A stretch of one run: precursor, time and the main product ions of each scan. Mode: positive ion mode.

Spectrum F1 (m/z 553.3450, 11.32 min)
m/z (Th), I
497.280, 999
498.283, 398
550.624, 108
499.286, 62
441.215, 55
551.608, 51
551.360, 36
551.635, 36
538.313, 34
362.929, 34
515.289, 30
464.523, 30
158.965, 29
226.248, 26
105.037, 23
226.952, 23
518.356, 23
550.548, 23
553.342, 22
471.302, 22
497.961, 22
230.042, 21

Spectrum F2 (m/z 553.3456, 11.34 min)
m/z (Th), I
497.279, 999
498.282, 347
550.631, 102
499.283, 72
226.952, 65
551.621, 43
553.342, 37
538.301, 30
550.437, 27
442.222, 26
497.380, 26
550.701, 26
386.158, 26
551.373, 24
441.222, 23
109.065, 22
281.919, 22
446.402, 21
546.315, 21
416.995, 20
441.312, 20

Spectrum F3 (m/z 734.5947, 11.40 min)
m/z (Th), I
734.587, 999
338.266, 779
430.913, 329
226.952, 291
339.270, 254
731.558, 207
362.922, 205
604.466, 187
686.806, 180
732.149, 160
716.573, 141
521.384, 118
158.963, 116
730.558, 111
701.594, 108
340.265, 101
308.220, 99
276.151, 98
366.304, 98
394.252, 96
352.814, 94
408.267, 94

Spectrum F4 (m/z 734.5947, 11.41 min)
m/z (Th), I
734.588, 999
338.268, 432
226.951, 368
430.912, 322
362.929, 211
731.553, 173
731.569, 147
158.964, 131
394.253, 131
320.869, 125
494.555, 123
408.272, 110
339.265, 108
523.597, 108
431.922, 102
392.843, 100
732.518, 99
681.698, 93
522.601, 90
585.353, 90
380.187, 87
447.343, 87

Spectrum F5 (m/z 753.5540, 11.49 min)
m/z (Th), I
753.549, 999
423.271, 15
751.521, 11
226.952, 9
712.378, 8
711.377, 8
472.356, 8
709.359, 7
146.115, 7
751.592, 7
749.549, 7
294.955, 6
195.101, 6
353.270, 6
654.124, 6
497.318, 6
737.616, 6
730.501, 6
579.383, 5
730.345, 5
261.142, 5
558.392, 5

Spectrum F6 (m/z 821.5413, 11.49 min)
m/z (Th), I
753.545, 999
754.550, 444
755.554, 120
756.549, 74
226.950, 57
362.928, 56
497.300, 49
776.553, 44
819.545, 44
498.907, 43
771.382, 43
158.963, 42
249.104, 42
799.195, 42
442.826, 41
793.605, 40
629.431, 38
496.274, 38
775.523, 37
756.884, 36
819.612, 36
279.218, 34

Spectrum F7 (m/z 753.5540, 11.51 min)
m/z (Th), I
753.549, 999
423.281, 11
686.813, 9
750.558, 7
665.463, 6
497.301, 6
751.474, 6
164.934, 6
424.281, 6
548.197, 5
709.379, 5
314.274, 5
437.299, 5
749.000, 5
362.927, 5

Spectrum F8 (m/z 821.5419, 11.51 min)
m/z (Th), I
753.548, 999
754.554, 409
755.555, 117
226.950, 39
819.532, 38
215.126, 29
257.113, 26
755.646, 26
753.826, 25
340.266, 24
409.233, 24
490.356, 23
515.926, 23
706.925, 23
158.974, 22
489.246, 22
532.412, 22
301.089, 22
629.435, 22
742.001, 22
754.319, 21
236.153, 21

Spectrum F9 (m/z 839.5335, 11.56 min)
m/z (Th), I
839.529, 999
226.953, 334
566.892, 229
702.863, 184
430.914, 138
837.571, 104
537.301, 84
837.627, 77
294.947, 71
362.924, 69
227.959, 62
704.892, 56
708.826, 56
770.847, 56
362.048, 53
634.870, 53
818.574, 49
211.088, 48
758.876, 48
498.375, 46
228.950, 45
338.817, 45

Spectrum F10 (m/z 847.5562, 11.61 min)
m/z (Th), I
779.563, 999
844.627, 425
780.564, 410
226.954, 231
845.569, 163
299.065, 134
781.564, 123
337.170, 110
819.906, 103
146.118, 101
757.603, 101
845.650, 101
619.359, 93
386.855, 92
479.713, 92
517.279, 90
715.465, 90
770.841, 90
776.499, 90
393.144, 88
200.950, 86
362.934, 86

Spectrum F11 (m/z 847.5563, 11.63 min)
m/z (Th), I
779.565, 999
780.570, 369
226.951, 174
781.578, 153
845.659, 147
843.589, 127
843.655, 111
782.570, 94
844.721, 92
844.096, 81
545.293, 80
537.317, 68
845.539, 67
845.616, 62
570.352, 60
295.941, 59
844.649, 59
435.166, 58
603.308, 58
844.524, 57
786.576, 56
562.399, 55

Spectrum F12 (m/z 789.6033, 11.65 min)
m/z (Th), I
789.599, 999
720.604, 93
661.513, 87
430.916, 82
719.604, 80
718.601, 69
745.619, 66
538.307, 59
721.593, 57
786.269, 56
786.487, 54
686.786, 53
765.463, 51
619.454, 50
787.590, 50
550.385, 48
641.462, 48
752.441, 47
787.690, 47
385.283, 46
734.025, 46
299.179, 45

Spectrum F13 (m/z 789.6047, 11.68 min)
m/z (Th), I
789.599, 999
226.951, 219
787.600, 188
430.918, 141
661.518, 141
662.527, 116
515.897, 112
158.967, 107
379.924, 88
362.343, 85
522.629, 85
132.997, 84
167.119, 82
301.216, 82
132.041, 81
354.281, 79
725.464, 79
458.718, 78
515.935, 78
369.225, 76
427.201, 76
254.130, 71

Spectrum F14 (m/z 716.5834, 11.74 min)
m/z (Th), I
716.578, 999
226.949, 261
447.908, 165
362.930, 144
649.546, 120
690.384, 120
378.910, 114
206.890, 108
225.121, 108
384.299, 106
177.161, 104
552.997, 102
602.828, 100
242.924, 96
297.212, 94
310.843, 94
648.609, 94
648.537, 90
714.379, 90
303.088, 88
457.325, 88
671.598, 88

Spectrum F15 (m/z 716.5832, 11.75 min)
m/z (Th), I
716.579, 999
714.395, 120
714.564, 99
654.613, 94
447.318, 91
332.297, 80
500.959, 78
136.990, 77
158.969, 77
683.951, 77
127.112, 75
313.290, 74
442.842, 74
567.464, 72
279.152, 70
574.851, 68
156.126, 67
242.911, 67
321.142, 67
277.180, 65
332.856, 65
334.926, 65

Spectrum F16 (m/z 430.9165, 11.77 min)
m/z (Th), I
226.951, 999
429.367, 301
158.963, 214
165.091, 157
193.102, 83
228.953, 72
355.315, 64
163.111, 63
300.291, 63
91.975, 60
289.217, 59
189.140, 58
221.110, 55
294.945, 55
123.080, 54
201.127, 51
227.951, 50
252.872, 50
184.889, 49
331.025, 49
411.353, 48
412.383, 48

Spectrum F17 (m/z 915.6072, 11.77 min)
m/z (Th), I
915.596, 999
913.584, 369
226.947, 186
911.606, 126
779.571, 106
522.604, 80
737.598, 80
780.564, 79
716.575, 74
242.936, 70
494.557, 70
495.571, 70
488.853, 69
496.578, 67
872.633, 65
150.136, 64
319.222, 64
571.924, 64
441.177, 63
794.005, 63
656.274, 62
317.181, 60

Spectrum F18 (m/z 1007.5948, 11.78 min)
m/z (Th), I
939.597, 999
940.597, 638
226.952, 427
942.620, 166
461.115, 152
362.921, 140
634.874, 138
430.909, 133
941.602, 128
191.188, 105
787.021, 105
258.102, 95
482.931, 92
594.408, 88
936.346, 88
1007.583, 88
337.272, 86
859.180, 86
837.476, 83
778.596, 81
915.585, 81
459.264, 80

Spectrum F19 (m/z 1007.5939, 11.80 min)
m/z (Th), I
939.603, 999
940.603, 455
226.949, 390
941.614, 293
362.922, 199
430.915, 158
566.911, 142
869.333, 140
962.583, 137
683.359, 133
937.586, 131
1004.716, 131
141.074, 113
596.424, 107
1005.828, 103
242.923, 100
488.885, 100
820.777, 100
227.954, 96
590.339, 96
295.068, 94
592.343, 94

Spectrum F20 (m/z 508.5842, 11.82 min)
m/z (Th), I
508.582, 999
226.950, 130
441.298, 90
467.284, 70
371.153, 69
253.120, 64
306.887, 64
467.340, 64
362.934, 62
506.418, 60
210.117, 58
465.526, 54
256.267, 53
470.348, 50
504.825, 50
216.916, 49
411.317, 49
464.509, 49
489.807, 49
505.540, 48
370.148, 47
233.104, 43

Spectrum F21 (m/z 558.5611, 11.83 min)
m/z (Th), I
558.555, 999
226.952, 679
311.058, 532
556.393, 491
148.001, 459
537.859, 434
277.035, 426
158.968, 393
524.875, 377
555.843, 369
174.128, 360
243.178, 352
265.111, 352
555.439, 352
277.266, 336
218.920, 328
493.220, 328
422.877, 319
278.099, 303
325.286, 303
252.879, 295
421.715, 295

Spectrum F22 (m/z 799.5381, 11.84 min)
m/z (Th), I
799.534, 999
497.310, 150
226.952, 75
543.292, 67
498.318, 57
313.272, 49
499.310, 41
239.239, 36
431.925, 34
498.899, 33
430.915, 31
593.827, 31
544.293, 29
797.564, 29
430.966, 28
362.923, 26
702.861, 26
566.884, 25
713.531, 24
475.338, 24
796.594, 23
477.828, 22

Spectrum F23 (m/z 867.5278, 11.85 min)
m/z (Th), I
799.533, 999
800.537, 490
497.308, 280
226.951, 213
801.530, 170
158.963, 152
865.510, 114
865.656, 110
865.602, 100
863.680, 98
566.889, 92
430.912, 91
863.501, 88
301.217, 85
97.031, 82
142.935, 78
821.508, 77
533.230, 74
618.508, 70
239.237, 68
345.207, 68
229.078, 67

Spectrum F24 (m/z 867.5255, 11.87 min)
m/z (Th), I
799.536, 999
800.536, 643
226.953, 233
497.308, 215
499.318, 138
801.547, 125
158.966, 115
802.536, 97
803.557, 95
865.576, 86
715.392, 83
821.519, 80
325.218, 78
543.287, 75
90.980, 69
632.952, 69
161.138, 67
566.904, 67
164.919, 66
498.892, 65
832.212, 65
863.504, 65

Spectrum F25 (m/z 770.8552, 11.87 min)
m/z (Th), I
226.953, 999
430.913, 409
498.902, 345
566.893, 309
362.931, 153
235.127, 110
356.214, 108
258.119, 106
397.232, 106
415.263, 102
644.551, 100
228.975, 98
672.121, 98
192.067, 96
617.401, 96
522.608, 94
635.883, 94
768.548, 94
519.319, 90
634.877, 90
622.917, 88
535.444, 86

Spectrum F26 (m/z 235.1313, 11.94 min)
m/z (Th), I
235.131, 999
196.989, 111
136.054, 89
135.050, 80
233.117, 61

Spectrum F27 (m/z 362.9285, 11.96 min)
m/z (Th), I
226.951, 999
158.964, 482
361.198, 116
159.968, 74
131.117, 66
303.130, 61
167.073, 59
293.140, 59
205.076, 58
191.075, 57
292.970, 56
360.242, 56
361.143, 54
227.958, 52
228.951, 51
265.094, 51
296.990, 51
135.101, 48
267.970, 46
235.136, 45
360.138, 42
361.238, 37

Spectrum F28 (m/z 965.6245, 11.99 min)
m/z (Th), I
965.614, 999
226.953, 253
441.295, 160
709.375, 158
420.891, 121
430.914, 121
963.585, 121
963.911, 119
270.982, 115
284.958, 112
572.834, 112
657.515, 112
749.439, 112
442.306, 110
566.891, 110
832.742, 108
567.406, 104
693.855, 102
457.269, 99
692.754, 99
362.927, 97
493.365, 97

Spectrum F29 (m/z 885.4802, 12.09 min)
m/z (Th), I
753.549, 999
754.552, 600
885.472, 313
497.305, 119
630.237, 104
753.654, 102
847.224, 86
881.445, 82
883.737, 78
279.149, 76
185.041, 68
498.322, 68
430.932, 67
522.594, 67
871.489, 67
135.006, 66
443.338, 66
552.488, 66
583.251, 66
344.224, 64
372.741, 64
732.581, 63

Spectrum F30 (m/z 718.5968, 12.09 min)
m/z (Th), I
718.591, 999
365.263, 146
226.952, 132
183.226, 108
262.264, 104
263.125, 104
714.494, 102
387.279, 99
454.959, 91
240.921, 90
362.935, 90
714.758, 90
145.066, 86
401.328, 86
302.137, 84
331.233, 84
515.913, 84
716.563, 84
428.425, 80
653.516, 80
657.500, 80
715.698, 80

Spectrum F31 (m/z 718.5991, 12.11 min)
m/z (Th), I
718.597, 999
714.571, 130
583.884, 126
403.852, 116
716.558, 110
696.466, 109
678.691, 107
57.953, 103
587.477, 103
403.149, 100
716.798, 98
497.290, 96
271.249, 93
714.636, 87
290.893, 85
505.354, 85
597.389, 85
698.816, 85
243.943, 84
520.590, 82
430.912, 80
651.422, 80

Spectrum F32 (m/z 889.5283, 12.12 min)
m/z (Th), I
753.553, 999
754.554, 449
497.309, 179
755.558, 117
886.673, 110
226.951, 95
820.621, 88
495.559, 85
887.478, 84
887.569, 84
886.511, 76
389.252, 68
474.476, 60
413.335, 59
753.646, 59
873.554, 58
144.042, 54
761.527, 54
851.024, 53
885.468, 53
283.262, 52
629.232, 52

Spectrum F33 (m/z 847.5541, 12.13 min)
m/z (Th), I
779.564, 999
780.571, 393
781.581, 195
802.552, 103
327.241, 97
523.323, 93
497.310, 87
845.686, 67
844.668, 66
845.614, 61
843.699, 60
801.549, 59
844.096, 58
563.340, 54
359.271, 52
366.288, 52
85.028, 50
301.211, 50
780.300, 50
301.114, 47
299.066, 46
677.588, 46

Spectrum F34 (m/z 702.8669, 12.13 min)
m/z (Th), I
430.917, 999
226.951, 873
700.588, 555
158.964, 416
362.928, 358
699.991, 183
634.885, 148
75.903, 139
438.829, 139
331.237, 128
680.601, 122
390.372, 119
629.363, 117
669.462, 115
499.710, 113
699.578, 108
571.356, 106
151.075, 104
255.158, 99
347.145, 97
580.283, 97
582.380, 97

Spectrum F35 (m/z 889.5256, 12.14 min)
m/z (Th), I
753.549, 999
754.554, 494
497.310, 290
886.490, 140
887.669, 115
756.546, 104
243.940, 99
887.526, 98
755.583, 96
497.370, 88
618.495, 88
820.614, 85
158.043, 83
704.891, 82
755.547, 82
885.482, 82
886.684, 82
138.135, 80
666.906, 79
495.585, 77
583.280, 77
755.635, 77

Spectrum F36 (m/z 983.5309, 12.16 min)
m/z (Th), I
779.568, 999
780.571, 541
781.568, 415
937.521, 267
226.948, 240
801.545, 239
563.309, 218
497.305, 193
782.565, 154
538.298, 145
938.515, 143
523.320, 135
783.571, 130
802.549, 116
262.161, 109
524.336, 107
848.527, 101
158.963, 100
847.517, 98
207.042, 94
507.136, 94
624.856, 94

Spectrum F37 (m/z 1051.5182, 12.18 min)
m/z (Th), I
779.563, 999
780.570, 540
1005.507, 261
781.568, 188
1006.536, 166
1006.492, 156
226.948, 119
537.296, 114
1049.945, 109
538.311, 103
1047.576, 98
801.540, 96
228.948, 91
563.308, 91
413.285, 89
778.886, 89
917.082, 89
339.294, 87
1049.762, 87
430.915, 84
523.334, 84
921.645, 84

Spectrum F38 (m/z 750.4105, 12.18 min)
m/z (Th), I
709.380, 999
711.379, 701
710.384, 632
497.307, 384
712.383, 279
313.273, 138
747.844, 120
441.291, 90
746.866, 90
498.324, 82
748.505, 81
162.020, 79
497.406, 79
476.358, 78
583.896, 77
693.343, 69
748.584, 69
367.297, 68
456.841, 66
632.435, 65
397.279, 64
453.325, 64

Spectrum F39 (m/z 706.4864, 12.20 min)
m/z (Th), I
706.481, 999
226.953, 194
226.976, 150
430.909, 118
704.617, 83
612.986, 82
704.515, 77
704.935, 76
704.786, 73
703.456, 71
177.121, 70
158.965, 68
273.695, 66
504.856, 66
652.477, 66
321.139, 65
703.513, 65
699.161, 64
704.451, 64
493.552, 63
290.257, 62
242.285, 61

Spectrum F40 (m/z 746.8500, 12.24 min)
m/z (Th), I
709.379, 999
710.383, 486
711.376, 233
693.354, 115
592.261, 61
654.320, 57
499.273, 55
743.541, 55
505.259, 54
735.434, 54
744.832, 49
744.603, 48
263.128, 47
400.352, 44
706.169, 42
168.062, 42
175.111, 41
219.097, 41
713.290, 41
198.085, 40
311.146, 40
551.517, 40

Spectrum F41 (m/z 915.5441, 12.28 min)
m/z (Th), I
779.562, 999
780.562, 406
781.569, 166
475.323, 110
226.951, 108
158.963, 103
494.563, 103
294.931, 92
566.932, 85
430.912, 78
782.587, 78
497.298, 71
498.317, 67
352.884, 64
912.564, 63
282.062, 61
265.246, 59
749.602, 59
913.699, 58
523.318, 57
535.358, 57
362.918, 56

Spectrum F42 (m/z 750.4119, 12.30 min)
m/z (Th), I
709.379, 999
710.383, 555
711.376, 464
712.381, 176
685.435, 108
693.346, 93
750.404, 66
695.337, 66
713.382, 64
497.309, 39
686.436, 37
747.852, 36
694.353, 30
226.951, 27
655.324, 23
695.381, 23
441.273, 22

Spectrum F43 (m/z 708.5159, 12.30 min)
m/z (Th), I
663.453, 999
495.263, 974
708.508, 738
664.455, 554
551.326, 540
706.148, 354
552.327, 312
496.270, 301
607.383, 209
706.476, 199
706.815, 195
439.203, 174
665.452, 162
384.142, 156
705.578, 130
363.166, 114
608.392, 107
440.213, 96
663.533, 94
705.849, 90
439.260, 86
453.320, 78

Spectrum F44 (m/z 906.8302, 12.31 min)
m/z (Th), I
226.951, 999
634.871, 334
770.848, 297
702.851, 243
839.489, 177
903.682, 143
904.588, 133
362.929, 129
245.096, 125
430.909, 123
583.251, 118
685.433, 116
249.110, 110
551.355, 110
859.600, 108
662.320, 104
498.900, 102
904.718, 102
686.455, 98
635.400, 96
843.535, 96
522.597, 95

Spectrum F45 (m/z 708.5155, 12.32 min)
m/z (Th), I
708.510, 999
663.453, 617
495.265, 449
664.454, 339
706.813, 333
706.146, 311
706.482, 271
551.326, 223
496.265, 211
607.392, 165
439.203, 117
665.457, 112
552.333, 92
608.391, 89
440.205, 65
705.806, 49
706.400, 44
158.968, 42
226.947, 41
706.918, 36
705.486, 35
666.453, 33

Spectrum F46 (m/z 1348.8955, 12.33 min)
m/z (Th), I
685.433, 999
686.436, 466
687.442, 120
1348.884, 89
688.453, 54
726.452, 46
815.341, 38
1042.788, 35
703.450, 33
226.952, 31
780.568, 30
806.582, 30
839.385, 28
158.962, 28
828.556, 27
1019.795, 27
683.634, 26
739.600, 26
339.289, 25
1107.133, 25
779.563, 25
1077.657, 25

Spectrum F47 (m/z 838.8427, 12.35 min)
m/z (Th), I
226.952, 999
566.892, 484
158.965, 250
634.878, 234
173.077, 230
362.925, 230
430.912, 210
702.860, 202
583.246, 135
498.892, 132
175.122, 122
836.616, 114
294.950, 112
497.233, 109
176.143, 105
703.853, 92
182.197, 90
770.839, 89
285.220, 87
179.089, 85
635.384, 85
619.255, 82

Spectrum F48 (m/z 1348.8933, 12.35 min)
m/z (Th), I
685.434, 999
686.437, 470
1348.882, 126
687.440, 88
726.461, 52
779.562, 33
703.449, 33
688.299, 29
327.238, 28
226.956, 27
688.443, 27
430.912, 26
1303.467, 26
634.865, 25
770.554, 25
804.568, 24
885.943, 23
727.464, 23
1227.776, 23
685.597, 22
362.932, 21
471.198, 21

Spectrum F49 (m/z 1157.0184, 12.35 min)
m/z (Th), I
494.565, 999
495.572, 398
226.953, 220
496.575, 140
362.924, 119
498.899, 107
158.962, 98
744.860, 64
779.563, 57
442.897, 56
294.939, 53
349.260, 53
407.170, 53
377.169, 51
329.897, 48
488.885, 48
733.566, 48
620.509, 47
667.612, 47
261.040, 46
452.177, 45
497.570, 45

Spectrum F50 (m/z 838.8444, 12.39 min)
m/z (Th), I
226.950, 999
702.866, 464
583.255, 326
566.887, 266
362.927, 265
498.906, 257
430.911, 224
158.966, 223
182.190, 139
175.121, 121
634.877, 100
567.899, 84
565.366, 82
235.123, 81
176.143, 79
635.899, 79
160.975, 78
771.872, 78
802.299, 78
109.140, 76
172.090, 75
260.185, 75

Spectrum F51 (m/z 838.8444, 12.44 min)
m/z (Th), I
226.952, 999
583.253, 386
702.861, 338
566.885, 274
634.874, 274
430.914, 251
158.966, 210
362.922, 187
835.574, 118
294.940, 114
584.258, 114
498.900, 104
301.210, 101
770.834, 101
496.577, 85
836.039, 85
523.321, 82
801.550, 82
836.092, 82
175.124, 80
272.985, 80
704.873, 78

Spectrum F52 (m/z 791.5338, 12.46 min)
m/z (Th), I
791.528, 999
226.950, 248
430.917, 231
789.620, 148
362.923, 129
789.495, 129
535.282, 107
137.135, 101
615.488, 99
243.943, 97
376.250, 96
595.682, 96
787.627, 91
397.267, 88
447.901, 88
106.945, 83
509.303, 80
335.258, 75
341.287, 75
419.267, 75
128.144, 74
595.992, 72

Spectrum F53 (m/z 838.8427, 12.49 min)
m/z (Th), I
226.952, 999
583.255, 386
702.864, 251
430.914, 181
158.964, 156
566.884, 149
362.926, 139
584.250, 129
634.874, 120
498.903, 101
227.954, 100
481.316, 94
637.406, 76
294.940, 75
56.894, 72
100.068, 68
770.850, 65
795.467, 61
284.935, 59
441.329, 59
295.945, 58
617.495, 58

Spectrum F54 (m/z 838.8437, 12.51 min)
m/z (Th), I
226.953, 999
566.895, 348
362.924, 224
702.869, 224
158.962, 199
583.261, 181
430.919, 180
703.863, 145
294.941, 144
498.901, 123
634.877, 105
567.906, 86
836.648, 86
432.379, 68
507.120, 68
644.256, 68
254.917, 64
301.226, 62
329.021, 60
584.266, 60
704.500, 58
834.479, 58

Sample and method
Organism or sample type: Cyanobacteria
Instrument: maXis
Preparation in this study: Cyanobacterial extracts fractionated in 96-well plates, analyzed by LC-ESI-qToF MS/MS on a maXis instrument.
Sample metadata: method: LC-ESI-qToF MS/MS, maXis
Dataset: Cyanobacteria
